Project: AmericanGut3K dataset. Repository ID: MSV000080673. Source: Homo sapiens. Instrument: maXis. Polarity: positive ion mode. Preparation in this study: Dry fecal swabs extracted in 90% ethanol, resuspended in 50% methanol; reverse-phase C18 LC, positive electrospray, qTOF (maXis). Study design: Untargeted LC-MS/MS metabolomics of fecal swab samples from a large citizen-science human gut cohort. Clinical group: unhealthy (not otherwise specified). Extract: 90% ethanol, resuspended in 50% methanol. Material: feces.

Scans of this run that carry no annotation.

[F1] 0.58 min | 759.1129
```
623.0300 [169]
622.6017 [85]
622.0327 [1000]
621.6071 [74]
421.5000 [127]
333.9713 [70]
319.0535 [70]
311.9480 [78]
138.0876 [313]
121.0627 [387]
```

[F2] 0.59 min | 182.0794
```
182.0785 [723]
166.0550 [52]
165.0529 [1000]
159.9681 [141]
147.0433 [48]
141.9570 [114]
136.0742 [928]
123.0414 [194]
119.0493 [58]
113.9633 [64]
```

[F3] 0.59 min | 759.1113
```
644.0151 [53]
623.0331 [214]
622.8751 [50]
622.0319 [1000]
496.0540 [56]
475.9844 [72]
422.9720 [63]
351.9441 [58]
138.0913 [195]
121.0649 [267]
```

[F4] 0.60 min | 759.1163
```
644.0168 [47]
623.0342 [135]
622.0297 [1000]
552.0298 [53]
539.9978 [71]
393.9635 [55]
246.9176 [47]
140.0648 [51]
138.0907 [302]
121.0636 [416]
```

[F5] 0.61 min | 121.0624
```
121.0627 [1000]
104.0552 [53]
91.0527 [251]
84.9555 [77]
78.9860 [53]
```

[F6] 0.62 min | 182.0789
```
182.0792 [745]
166.0524 [53]
165.0530 [965]
159.9661 [78]
147.0460 [106]
141.9562 [109]
137.0782 [47]
136.0739 [1000]
123.0416 [137]
119.0477 [274]
```

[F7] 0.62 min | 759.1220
```
623.0262 [128]
622.0291 [1000]
540.0030 [164]
534.6579 [57]
494.9472 [52]
188.0047 [63]
139.0943 [63]
138.0879 [235]
122.0671 [61]
121.0634 [277]
```

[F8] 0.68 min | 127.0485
```
127.0482 [1000]
124.9790 [37]
110.0215 [130]
109.0244 [39]
104.0253 [67]
84.9583 [441]
80.9447 [59]
```

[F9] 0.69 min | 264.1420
```
264.1415 [361]
247.1385 [223]
246.1327 [1000]
228.1261 [225]
200.1272 [619]
182.1136 [179]
172.1310 [101]
144.0475 [95]
131.0573 [249]
122.0718 [116]
```

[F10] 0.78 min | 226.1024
```
226.1037 [1000]
180.0845 [62]
170.0545 [111]
167.0694 [111]
161.0856 [121]
153.9461 [101]
145.0667 [85]
141.9569 [88]
132.0457 [72]
96.0411 [265]
```

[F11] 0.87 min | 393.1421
```
293.0915 [153]
292.7462 [67]
277.0902 [79]
277.0600 [62]
276.0799 [70]
275.0784 [1000]
257.0665 [108]
193.0377 [186]
175.0249 [111]
157.0147 [203]
```

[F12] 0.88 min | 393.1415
```
293.0853 [95]
275.0795 [1000]
273.0730 [57]
259.0989 [47]
257.0643 [210]
207.0129 [51]
193.0367 [56]
191.1743 [59]
175.0273 [194]
157.0137 [96]
```

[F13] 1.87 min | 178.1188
```
178.1193 [1000]
155.0526 [78]
150.0623 [67]
135.9657 [50]
135.9416 [53]
130.9471 [67]
126.9902 [84]
119.0484 [158]
102.9682 [67]
84.9572 [107]
```

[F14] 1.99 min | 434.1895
```
434.1871 [1000]
416.1943 [54]
291.8616 [43]
290.0235 [36]
266.0934 [50]
264.1158 [44]
235.0632 [40]
169.0957 [162]
127.0865 [115]
112.1105 [80]
```

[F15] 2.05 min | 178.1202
```
178.1199 [1000]
170.9789 [77]
153.9724 [55]
136.9284 [57]
124.0042 [60]
119.0904 [50]
119.0466 [276]
```

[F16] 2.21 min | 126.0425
```
126.0426 [1000]
117.0345 [197]
108.0426 [59]
104.0303 [106]
102.9679 [88]
102.0339 [94]
100.9870 [50]
100.9369 [59]
84.9587 [603]
84.0470 [91]
```

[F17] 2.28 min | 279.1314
```
279.1311 [1000]
277.1272 [266]
262.1107 [134]
260.1979 [100]
259.1172 [146]
251.0749 [94]
140.0703 [126]
137.0779 [109]
136.0735 [814]
116.0687 [623]
```

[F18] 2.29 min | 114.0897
```
114.0909 [1000]
108.9594 [65]
100.9380 [40]
90.9381 [49]
```

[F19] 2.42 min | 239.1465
```
239.1464 [951]
195.1215 [113]
178.1177 [58]
177.1102 [226]
154.0437 [31]
151.0926 [30]
134.0893 [64]
133.0840 [696]
90.0622 [47]
89.0582 [1000]
```

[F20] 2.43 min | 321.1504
```
321.1499 [1000]
319.1327 [16]
304.1401 [64]
303.1402 [372]
277.1090 [11]
202.1044 [8]
116.0716 [8]
```

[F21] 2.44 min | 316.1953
```
298.1852 [45]
281.1614 [89]
264.1541 [132]
263.1466 [320]
249.9704 [38]
177.1118 [38]
175.0920 [489]
157.0772 [46]
131.0686 [169]
87.0427 [1000]
```

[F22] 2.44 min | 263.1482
```
261.1285 [632]
246.0997 [119]
245.9276 [137]
175.0940 [325]
169.1252 [130]
163.0465 [126]
150.0577 [177]
114.0517 [119]
87.0417 [1000]
86.0971 [271]
```

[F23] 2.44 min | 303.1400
```
303.1395 [1000]
301.1619 [50]
287.0732 [55]
270.0969 [57]
247.1024 [48]
208.0124 [48]
185.1674 [48]
144.0635 [70]
86.0948 [72]
84.0783 [45]
```

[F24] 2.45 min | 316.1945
```
314.2059 [87]
298.1847 [78]
281.1591 [133]
270.1103 [76]
264.1491 [119]
263.1443 [421]
175.0956 [304]
131.0690 [126]
88.0474 [74]
87.0430 [1000]
```

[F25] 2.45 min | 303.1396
```
303.1404 [1000]
301.1166 [62]
275.9922 [54]
274.9996 [49]
266.0412 [64]
227.1799 [49]
217.0842 [64]
214.1327 [54]
173.0932 [52]
138.0981 [49]
```

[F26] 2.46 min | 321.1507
```
321.1507 [1000]
319.1353 [49]
305.1432 [13]
304.1427 [45]
303.1401 [413]
221.2783 [9]
147.0551 [10]
131.9005 [15]
```

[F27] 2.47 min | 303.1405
```
303.1401 [1000]
301.1335 [72]
282.0606 [52]
255.9703 [89]
231.0858 [91]
228.1347 [93]
214.0849 [48]
199.1793 [63]
155.0118 [52]
149.0591 [80]
```

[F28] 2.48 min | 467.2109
```
467.2104 [722]
465.1361 [1000]
425.0404 [41]
306.1609 [51]
305.1541 [133]
243.9481 [35]
239.0881 [51]
234.0133 [35]
207.1725 [38]
166.9989 [35]
```

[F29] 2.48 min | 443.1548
```
443.1558 [1000]
400.2497 [99]
379.1886 [437]
351.1821 [136]
350.1833 [136]
349.1806 [792]
317.1456 [102]
311.1266 [99]
283.1704 [127]
173.0605 [102]
```

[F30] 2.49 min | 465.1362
```
465.1350 [1000]
463.1352 [41]
441.1327 [31]
410.2018 [32]
283.1765 [54]
266.0944 [29]
252.0797 [28]
227.0512 [34]
200.9476 [38]
133.0856 [28]
```
